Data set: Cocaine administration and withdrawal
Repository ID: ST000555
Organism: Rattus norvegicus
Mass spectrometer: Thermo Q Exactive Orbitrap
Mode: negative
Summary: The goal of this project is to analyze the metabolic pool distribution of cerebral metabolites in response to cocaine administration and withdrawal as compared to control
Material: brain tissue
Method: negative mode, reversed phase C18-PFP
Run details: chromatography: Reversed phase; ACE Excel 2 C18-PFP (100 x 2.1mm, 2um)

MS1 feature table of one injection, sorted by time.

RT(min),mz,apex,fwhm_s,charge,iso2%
3.79,980.6,4.2e4,4,1,-
3.80,969.3,1.7e5,3,1,6
3.80,973.8,4.5e4,4,1,-
3.83,457.2,1.1e5,2,1,10
3.85,987.7,1.1e5,2,1,-
3.97,980.7,5.8e4,3,1,6
4.07,158.2,2.5e6,2,1,1
4.07,157.3,4.4e5,2,-,-
4.07,156.2,6.0e4,2,-,-
4.07,355.2,5.4e4,2,1,-
4.11,487.3,9.3e5,2,1,4
4.11,243.3,2.7e5,2,1,-
4.11,509.3,1.3e5,3,1,6
4.11,975.4,1.0e5,2,1,17
4.11,997.4,6.5e4,2,1,24
4.12,444.3,5.0e4,2,1,-
4.13,283.2,1.7e5,2,1,2
4.14,594.3,3.9e4,2,1,11
4.18,393.2,4.9e5,2,1,8
4.18,444.3,1.4e5,2,1,-
4.18,415.2,6.6e4,2,1,-
4.18,196.2,7.5e4,2,1,-
4.22,446.3,4.7e4,2,1,7
4.25,395.2,9.8e4,2,1,8
4.40,142.2,4.1e4,2,-,-
4.40,285.2,4.2e5,2,1,3
4.46,309.2,8.7e4,2,1,6
4.46,444.3,8.1e4,2,1,-
4.46,471.3,7.4e4,2,1,-
4.51,471.3,9.2e4,2,1,7
4.54,333.2,1.8e5,2,1,-
4.60,157.1,5.5e4,2,1,-
4.62,335.2,1.0e5,2,1,10
4.65,293.1,5.2e5,2,1,3
4.65,376.9,4.7e4,2,1,-
4.67,311.3,8.6e5,2,1,3
4.67,155.1,8.4e4,2,-,-
4.67,333.3,8.3e4,2,1,-
4.68,243.1,9.7e4,2,1,4
4.69,305.1,5.2e4,2,1,-
4.72,335.2,4.9e4,3,1,-
4.72,357.1,5.4e4,2,1,-
4.73,422.3,5.9e4,2,1,-
4.74,377.2,1.2e5,2,1,9
4.80,382.1,5.2e4,4,1,25
4.82,422.2,1.6e5,2,1,8
4.82,406.2,7.4e4,2,1,-
4.86,999.8,3.9e4,2,-,-
4.86,313.3,3.6e5,2,1,3
4.86,541.4,1.9e5,2,1,13
4.86,277.2,6.1e4,2,-,-
4.86,156.2,4.3e4,2,-,-
4.89,361.3,8.3e4,2,1,-
4.89,394.3,9.1e4,2,1,9
4.89,397.2,6.7e4,2,1,-
4.90,190.3,6.5e6,2,1,1
4.90,189.4,1.4e6,2,-,-
4.91,241.1,3.4e5,3,1,4
4.91,188.4,1.6e5,2,-,-
4.93,297.2,6.5e4,1,1,11
4.93,171.1,5.2e4,2,1,-
4.93,376.3,4.7e4,2,-,-
4.94,422.3,1.5e5,2,1,10
4.98,412.9,9.8e4,2,1,-
4.98,474.8,4.3e4,2,-,-
4.99,514.3,1.1e5,2,1,11
4.99,497.2,4.5e4,3,1,-
5.00,422.3,4.0e4,2,-,-
5.00,379.3,4.1e6,2,1,8
5.00,758.9,3.7e5,2,-,-
5.00,781.3,2.8e5,2,1,20
5.00,243.2,1.3e5,2,-,-
5.00,444.8,8.3e4,1,1,-
5.00,761.0,7.1e4,2,-,-
5.00,401.2,5.9e4,2,1,15
5.01,241.2,2.0e5,2,1,-
5.01,809.5,6.1e4,1,1,16
5.02,407.4,7.0e5,2,1,4
5.02,491.1,6.3e4,2,1,9
5.02,837.6,4.9e4,2,-,-
5.02,223.2,8.3e4,2,1,-
5.03,279.2,5.7e4,2,-,-
5.04,243.2,7.2e5,2,1,2
5.07,221.2,2.0e6,2,1,-
5.07,269.2,1.8e5,5,1,-
5.07,316.1,4.3e4,2,-,-
5.07,197.2,1.5e5,2,1,-
5.07,255.3,1.1e5,2,1,-
5.07,327.3,7.9e4,2,1,-
5.08,277.1,4.9e5,2,1,-
5.08,462.8,4.4e4,2,1,-
5.10,249.1,2.2e5,2,1,-
5.13,659.3,1.0e5,2,1,-
5.13,241.3,9.7e4,2,1,-
5.13,681.2,5.8e4,2,1,-
5.13,317.2,2.4e5,2,1,-
5.13,271.3,2.3e5,3,1,7
5.14,635.3,4.3e5,2,1,8
5.14,295.2,2.0e5,3,1,-
5.14,657.3,1.8e5,2,1,-
5.16,223.2,2.5e6,2,1,-
5.16,391.4,1.0e5,3,1,-
5.17,247.2,1.1e7,1,1,1
5.17,363.3,1.1e6,2,1,8
5.17,211.2,3.0e5,1,1,-
5.17,293.0,8.9e4,1,1,-
5.17,429.0,5.5e4,3,-,-
5.17,603.0,4.1e4,4,-,-
5.17,199.2,1.4e6,2,1,2
5.17,428.7,5.3e4,3,-,-
5.18,661.3,5.4e5,2,1,12
5.18,398.2,1.6e5,3,-,-
5.18,683.3,1.6e5,2,1,13
5.18,330.3,1.1e5,2,-,-
5.21,372.7,6.3e4,3,-,-
5.22,265.2,1.3e5,2,1,-
5.22,373.0,7.9e4,5,1,-
5.22,261.3,6.6e4,2,-,-
5.22,381.0,5.0e4,2,-,-
5.22,270.9,4.7e4,3,-,-
5.22,225.2,6.5e6,2,1,2
5.22,397.5,2.0e5,6,-,-
5.22,581.0,1.5e5,2,1,7
5.22,286.3,1.0e5,2,1,9
5.22,339.4,8.9e4,7,-,-
5.22,91.0,6.4e4,7,-,-
5.23,281.3,4.1e6,5,1,4
5.23,297.3,6.8e5,2,1,-
5.23,399.9,3.0e5,6,1,-
5.23,355.9,2.9e5,4,1,8
5.23,499.0,2.9e5,1,1,-
5.23,498.2,1.1e5,2,-,-
5.23,273.1,1.1e5,2,-,-
5.23,501.0,9.5e4,2,-,-
5.23,989.2,4.0e4,3,-,-
5.23,435.2,3.9e4,2,-,-
5.24,249.2,1.5e7,2,1,2
5.24,604.8,4.3e5,2,-,-
5.24,474.7,1.3e5,1,-,-
5.24,462.5,1.2e5,1,-,-
5.24,438.7,9.6e4,2,-,-
5.24,294.9,8.6e4,2,1,-
5.24,463.3,6.0e4,1,1,-
5.24,441.3,5.4e4,2,1,-
5.25,213.2,1.6e7,2,1,1
5.25,299.3,1.1e6,2,1,2
5.25,569.0,3.6e5,2,1,-
5.25,354.1,3.3e5,4,-,-
5.25,427.0,2.4e5,2,-,-
5.25,258.9,1.1e5,2,-,-
5.25,426.3,9.1e4,2,-,-
5.25,591.4,5.3e4,2,-,-
5.25,237.2,5.2e4,3,-,-
5.25,365.0,4.7e4,1,-,-
5.25,398.8,1.9e6,5,-,-
5.25,385.2,6.9e4,1,1,-
5.25,951.2,5.3e4,2,-,-
5.25,419.3,4.0e4,5,-,-
5.26,354.9,1.1e6,6,-,-
5.26,233.2,5.2e4,2,-,-
5.27,275.2,2.6e6,2,1,-
5.28,311.2,6.7e5,2,1,8
5.28,296.9,6.9e4,3,-,-
5.28,606.9,5.5e4,2,-,-
5.28,251.2,3.8e6,2,1,-
5.28,239.2,1.1e6,2,1,4
5.28,542.4,6.8e4,2,1,-
5.28,263.3,6.6e4,3,1,-
5.28,395.0,5.7e4,2,-,-
5.29,617.3,5.8e5,2,1,-
5.30,254.4,2.4e6,2,-,-
5.30,593.3,5.0e5,2,1,-
5.30,353.3,4.8e4,2,-,-
5.30,874.7,4.0e4,2,-,-
5.30,455.2,6.6e4,1,-,-
5.30,582.9,5.2e4,3,-,-
5.31,227.2,9.5e6,2,1,2
5.31,602.3,1.8e5,3,-,-
5.31,494.3,1.1e5,1,-,-
5.31,273.0,7.3e4,2,-,-
5.31,633.0,5.8e4,2,-,-
5.31,359.4,4.0e4,2,-,-
5.32,301.2,2.3e7,2,1,3
5.32,569.3,3.8e5,2,1,-
5.32,603.8,3.0e5,2,-,-
5.32,554.2,2.0e5,3,-,-
5.32,660.2,1.8e5,2,-,-
5.32,346.5,1.4e5,2,-,-
5.32,347.4,1.0e5,2,-,-
5.32,385.0,9.3e4,2,-,-
5.32,333.4,8.4e4,2,-,-
5.32,504.4,6.8e4,2,1,-
5.32,321.3,4.7e4,3,-,-
5.32,641.6,4.4e4,2,-,-
5.32,277.2,1.6e7,2,1,2
5.32,554.9,4.2e5,2,1,-
5.32,578.7,3.3e5,2,-,-
5.33,530.7,6.7e5,2,1,-
5.33,325.2,4.9e5,2,1,-
5.33,265.3,1.6e5,2,1,-
5.34,253.2,7.3e7,2,1,2
5.34,506.9,8.6e6,1,1,5
5.34,506.0,1.0e6,2,-,-
5.34,298.9,9.1e5,2,1,-
5.34,530.2,1.9e5,3,-,-
5.34,324.1,1.6e5,2,-,-
5.34,608.2,7.7e4,7,-,-
5.34,585.2,7.3e4,2,-,-
5.34,366.5,6.9e4,2,1,-
5.34,337.3,6.5e4,3,1,-
5.34,293.2,5.8e4,3,-,-
5.34,902.4,5.2e4,4,-,-
5.34,942.6,4.3e4,3,1,-
5.35,619.3,8.2e5,2,1,9
5.35,495.0,3.8e5,2,1,-
5.35,529.4,6.0e4,4,-,-
5.35,241.3,3.8e6,2,1,-
5.35,520.3,1.5e5,2,-,-
5.35,810.6,4.7e4,4,-,-
5.35,307.3,4.3e4,2,1,-
5.36,595.3,1.8e6,1,1,6
5.36,365.5,1.4e5,4,-,-
5.36,235.2,4.3e4,4,-,-
5.36,612.6,3.9e4,3,-,-
5.36,315.3,5.9e4,2,-,-
5.37,327.2,2.1e6,2,1,-
5.37,630.5,6.7e4,2,-,-
5.37,863.4,3.9e4,3,-,-
5.38,303.2,2.3e7,2,1,2
5.38,582.4,1.5e6,3,-,-
5.38,606.6,8.5e5,1,1,-
5.38,481.3,8.4e5,2,-,-
5.38,325.0,7.1e5,3,1,-
5.38,482.4,4.7e5,2,-,-
5.38,348.9,1.4e5,2,-,-
5.38,521.4,1.3e5,2,-,-
5.38,662.3,1.2e5,2,1,-
5.38,532.8,1.2e5,2,-,-
5.38,611.3,1.1e5,3,1,-
5.38,635.5,7.9e4,3,-,-
5.38,888.3,7.5e4,6,-,-
5.38,387.2,6.3e4,3,-,-
5.38,760.0,4.8e4,3,-,-
5.38,632.1,4.7e4,2,-,-
5.38,646.9,4.7e4,2,-,-
5.38,645.7,4.2e4,5,-,-
5.38,698.4,4.2e4,2,-,-
5.38,349.5,4.1e4,2,-,-
5.38,392.1,3.9e4,2,-,-
5.38,279.3,5.7e7,2,1,2
5.38,558.8,4.5e6,2,1,8
5.38,582.8,1.8e6,2,1,5
5.38,558.0,9.7e5,2,-,-
5.38,324.9,7.1e5,2,1,-
5.38,339.2,4.6e5,2,1,10
5.38,581.7,3.6e5,3,-,-
5.38,638.5,1.7e5,2,1,-
5.38,635.0,9.4e4,2,-,-
5.38,760.8,6.9e4,2,1,29
5.38,672.6,5.8e4,3,-,-
5.38,707.1,3.9e4,3,-,-
5.39,291.4,1.0e5,2,-,-
5.40,621.4,6.8e4,2,1,-
5.40,313.1,6.6e4,2,-,-
5.40,901.3,5.9e4,6,-,-
5.40,862.3,5.5e4,8,-,-
5.40,267.3,4.2e6,1,1,2
5.40,610.0,7.2e4,3,-,-
5.40,659.6,5.6e4,7,-,-
5.40,887.0,4.5e4,3,-,-
5.41,329.3,1.1e7,1,1,-
5.41,351.2,2.3e5,4,1,-
5.41,221.2,1.0e5,2,-,-
5.41,658.2,9.9e4,2,-,-
5.41,374.9,8.9e4,1,-,-
5.41,283.4,7.0e4,4,-,-
5.41,229.3,4.3e4,1,-,-
5.41,661.5,4.1e4,1,-,-
5.42,874.7,7.8e4,2,-,-
5.42,646.7,7.3e4,5,-,-
5.42,286.5,7.0e4,2,-,-
5.42,381.3,6.8e4,2,-,-
5.42,877.4,6.0e4,10,-,-
5.42,857.6,5.0e4,3,-,-
5.42,915.2,4.2e4,3,-,-
5.42,522.2,4.3e5,2,1,10
5.42,346.4,7.6e4,50,-,-
5.42,544.3,7.3e4,2,1,-
5.42,873.7,6.9e4,4,-,-
5.42,633.8,5.3e4,3,-,-
5.42,517.3,4.2e4,3,-,-
5.42,896.5,4.1e4,3,-,-
5.43,305.2,7.2e6,2,1,3
5.43,560.7,6.3e5,2,-,-
5.43,508.6,1.0e5,2,-,-
5.43,446.4,8.2e4,2,-,-
5.43,534.8,7.6e4,4,-,-
5.43,611.1,6.9e4,5,1,-
5.43,969.1,5.4e4,2,-,-
5.43,900.3,5.2e4,4,-,-
5.43,255.2,9.1e7,2,1,2
5.43,510.8,9.7e6,2,1,-
5.43,300.9,6.6e5,2,1,-
5.43,509.8,4.6e5,2,-,-
5.43,597.4,2.0e5,2,1,-
5.43,559.7,1.6e5,2,-,-
5.43,533.6,8.5e4,2,-,-
5.43,587.2,7.0e4,2,1,-
5.43,367.8,6.3e4,2,-,-
5.43,701.2,5.5e4,2,-,-
5.43,353.3,5.3e4,3,-,-
5.43,601.2,4.6e4,2,-,-
5.44,367.3,5.0e4,2,-,-
5.45,473.3,1.7e6,2,1,6
5.45,293.3,1.0e5,3,-,-
5.45,538.9,7.6e4,2,-,-
5.45,537.0,5.9e5,2,-,-
5.45,904.2,5.1e4,8,-,-
5.45,878.3,4.3e4,9,-,-
5.45,588.4,4.2e4,3,-,-
5.45,294.3,4.0e4,4,-,-
5.45,439.2,3.9e4,2,-,-
5.46,267.3,3.4e5,2,-,-
5.46,613.2,2.6e5,3,1,15
5.46,498.3,2.4e5,2,1,-
5.46,365.1,1.4e5,3,-,-
5.46,391.3,6.9e4,2,-,-
5.46,685.2,5.4e4,2,-,-
5.46,698.7,4.3e4,2,-,-
5.46,372.9,4.0e4,2,-,-
5.47,281.2,8.8e7,2,1,2
5.47,562.9,1.6e7,2,1,4
5.47,561.9,2.2e6,2,-,-
5.47,326.9,1.3e6,2,1,-
5.47,379.1,7.8e4,2,-,-
5.47,727.4,7.5e4,2,-,-
5.47,393.9,6.9e4,2,-,-
5.47,325.3,5.9e4,4,-,-
5.47,642.3,4.9e4,2,-,-
5.47,911.6,4.8e4,3,-,-
5.47,890.9,4.3e4,1,-,-
5.48,640.4,2.8e5,2,-,-
5.48,627.0,8.2e4,2,1,-
5.48,661.9,5.5e4,4,1,-
5.48,550.9,2.8e5,2,1,-
5.48,719.6,4.7e4,3,-,-
5.49,269.3,4.2e6,3,1,2
5.49,331.3,2.7e6,2,1,5
5.49,248.3,1.6e5,2,-,-
5.49,833.6,9.9e4,7,1,-
5.49,314.9,6.5e4,2,-,-
5.49,249.3,5.2e4,2,1,-
5.49,302.5,7.1e4,2,-,-
5.50,850.3,4.6e4,4,-,-
5.51,205.2,9.3e5,2,1,2
5.51,450.3,2.6e5,2,1,6
5.51,319.4,5.3e4,2,1,-
5.52,307.3,7.9e5,2,1,4
5.53,645.6,8.4e4,7,-,-
5.54,357.3,8.3e4,2,1,-
5.55,295.3,5.2e5,2,1,5
5.55,500.3,1.9e5,2,1,5
5.55,902.3,5.5e4,6,-,-
5.55,714.5,4.2e4,7,-,-
5.57,476.3,7.1e5,2,1,5
5.57,559.7,9.1e4,3,-,-
5.57,315.5,5.5e4,3,-,-
5.57,887.4,4.7e4,7,-,-
5.58,318.5,2.5e7,2,1,2
5.58,317.6,5.2e6,2,-,-
5.58,637.5,8.0e5,2,-,-
5.58,636.6,6.3e5,2,-,-
5.58,364.2,2.6e5,2,1,-
5.58,635.7,1.4e5,3,-,-
5.58,363.3,1.1e5,2,-,-
5.58,634.9,8.2e4,3,-,-
5.58,416.3,4.7e4,2,-,-
5.58,639.6,4.5e4,2,1,-
5.58,811.6,4.4e4,11,-,-
5.58,873.3,4.4e4,2,-,-
5.58,674.6,4.1e4,1,-,-
5.59,353.4,1.4e5,3,1,-
5.59,615.7,7.2e4,2,-,-
5.59,861.5,4.6e4,6,-,-
5.59,602.2,2.0e5,2,1,6
5.59,601.6,1.1e5,3,-,-
5.59,717.6,5.3e4,2,-,-
5.59,334.3,4.0e4,3,-,-
5.60,874.8,1.0e5,2,-,-
5.60,616.2,4.5e4,4,-,-
5.60,354.4,4.1e4,2,-,-
5.60,629.0,4.0e4,2,1,-
5.61,283.3,2.9e7,2,1,2
5.61,567.0,1.5e6,2,1,7
5.61,566.2,3.0e5,2,-,-
5.61,329.1,2.8e5,2,1,-
5.61,616.6,6.3e4,3,-,-
5.63,902.3,5.7e4,7,-,-
5.63,688.5,5.0e4,11,-,-
5.65,309.3,7.6e5,2,1,4
